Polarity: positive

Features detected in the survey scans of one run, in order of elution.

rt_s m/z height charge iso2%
724 100.014 1.4e1 - -
724 110.020 3.5e1 - -
725 139.031 5.1e0 - -
725 236.939 3.0e0 - -
725 110.944 2.0e0 - -
725 278.186 3.0e0 - -
725 103.012 2.0e0 - -
726 498.395 2.0e1 - -
726 358.259 6.1e0 - -
726 140.997 2.4e1 - -
726 284.915 7.1e0 - -
726 113.515 4.1e0 - -
727 410.352 3.1e1 - -
727 336.303 2.5e1 - -
727 468.399 1.7e1 - -
727 393.317 1.2e1 - -
727 499.401 3.0e0 - -
728 242.894 5.1e0 - -
728 165.994 1.4e1 - -
728 178.989 8.1e0 - -
728 112.121 2.0e0 - -
729 100.951 5.1e0 - -
729 243.889 8.1e0 - -
729 140.957 8.1e0 - -
730 143.960 3.2e1 - -
730 441.376 5.1e0 - -
730 425.381 5.1e0 - -
730 322.327 4.1e0 - -
730 300.902 2.0e0 - -
730 484.392 1.9e1 - -
731 313.232 1.3e1 - -
731 111.976 9.5e0 - -
731 114.978 6.1e0 - -
731 100.975 4.1e0 - -
732 140.994 2.1e1 - -
732 380.347 2.7e1 1 -
732 137.970 1.3e1 - -
732 158.006 1.2e1 - -
732 130.016 8.1e0 - -
733 111.606 3.0e0 - -
733 128.954 2.1e1 - -
733 243.885 1.3e1 - -
734 101.074 1.0e1 - -
734 414.332 4.1e0 - -
734 411.355 4.1e0 - -
734 223.991 1.1e1 - -
735 241.894 1.8e1 - -
735 515.361 2.0e0 - -
736 424.374 6.1e0 - -
736 100.010 1.8e1 - -
737 130.970 1.6e1 - -
737 137.963 6.1e0 - -
737 275.876 2.0e0 - -
737 112.964 9.6e0 - -
738 117.960 1.5e1 - -
738 114.972 5.1e0 - -
738 128.959 2.2e1 - -
738 497.349 2.0e1 - -
738 144.994 1.2e1 - -
740 169.978 6.1e0 - -
740 110.973 4.1e0 - -
741 165.993 1.4e1 - -
741 102.124 5.1e0 - -
741 100.091 2.0e0 - -
742 101.076 1.1e1 - -
742 151.981 4.1e0 - -
742 140.998 1.8e1 - -
742 111.722 2.0e0 - -
743 241.895 1.9e1 - -
743 128.954 1.7e1 - -
743 424.358 3.0e0 - -
744 146.987 3.0e0 - -
744 100.010 1.5e1 - -
744 117.968 9.2e0 - -
744 109.517 5.1e0 - -
744 113.511 3.0e0 - -
745 149.027 6.1e0 - -
745 224.991 5.1e0 - -
745 557.436 4.1e0 - -
746 143.962 3.6e1 - -
746 137.970 1.2e1 - -
746 113.018 2.2e1 - -
746 165.990 1.8e1 - -
746 142.991 1.2e1 - -
746 556.449 8.1e0 - -
746 313.139 2.0e0 - -
747 130.965 1.2e1 - -
747 112.519 3.0e1 - -
747 145.958 1.4e1 - -
747 130.008 7.1e0 - -
747 124.967 6.2e0 - -
748 111.521 3.0e1 - -
748 195.996 4.1e0 - -
748 223.993 2.0e1 - -
748 101.069 1.3e1 - -
748 108.969 6.1e0 - -
748 126.971 5.1e0 - -
749 115.970 2.1e1 - -
749 101.507 6.1e0 - -
749 149.959 5.1e0 - -
